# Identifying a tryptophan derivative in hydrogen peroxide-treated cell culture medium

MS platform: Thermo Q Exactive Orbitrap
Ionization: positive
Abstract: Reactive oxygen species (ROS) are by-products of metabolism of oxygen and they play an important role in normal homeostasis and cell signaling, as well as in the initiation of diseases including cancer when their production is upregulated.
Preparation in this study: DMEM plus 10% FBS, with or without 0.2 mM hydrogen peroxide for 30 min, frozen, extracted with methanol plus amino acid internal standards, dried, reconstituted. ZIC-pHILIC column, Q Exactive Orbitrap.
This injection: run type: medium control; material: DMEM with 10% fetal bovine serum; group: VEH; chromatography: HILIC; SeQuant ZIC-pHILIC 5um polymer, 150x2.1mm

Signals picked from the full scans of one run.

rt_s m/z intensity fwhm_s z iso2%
253 151.0615 1.4e5 13 - -
253 206.1380 4.8e4 29 - -
254 133.0970 8.2e4 22 - -
254 180.1014 5.0e4 27 - -
254 242.2832 3.2e4 41 - -
254 145.0765 3.0e4 20 - -
254 144.8865 2.9e4 16 - -
256 344.9267 1.3e5 25 - -
256 212.0391 6.1e4 30 - -
256 296.0426 3.1e4 25 - -
257 86.0606 2.9e5 23 - -
257 134.0811 1.8e5 21 - -
257 135.1030 8.5e4 19 - -
257 161.0706 6.8e4 17 - -
257 304.9146 5.3e4 39 - -
257 223.8946 5.2e4 12 - -
257 178.0285 5.0e4 38 - -
257 299.0933 4.0e4 24 - -
257 142.0973 3.9e4 25 - -
257 221.0160 3.7e4 24 - -
257 175.0578 3.7e4 36 - -
257 509.1835 3.7e4 28 - -
257 147.9769 3.3e4 17 - -
257 332.3299 3.0e4 50 - -
258 322.8463 3.3e5 10 1 -
258 103.9555 2.4e5 11 - -
258 132.9646 2.2e5 16 - -
258 136.0616 2.0e5 35 - -
258 181.1078 1.9e5 25 1 -
258 302.9162 1.3e5 46 - -
258 192.0682 1.2e5 49 - -
258 146.9473 9.9e4 13 - -
258 145.9790 9.5e4 16 - -
258 192.8872 9.3e4 13 - -
258 105.9537 8.1e4 16 - -
258 346.9249 6.4e4 21 - -
258 152.9480 5.8e4 17 - -
258 265.9593 5.2e4 35 - -
258 340.3925 4.9e4 59 - -
258 121.9662 4.5e4 17 - -
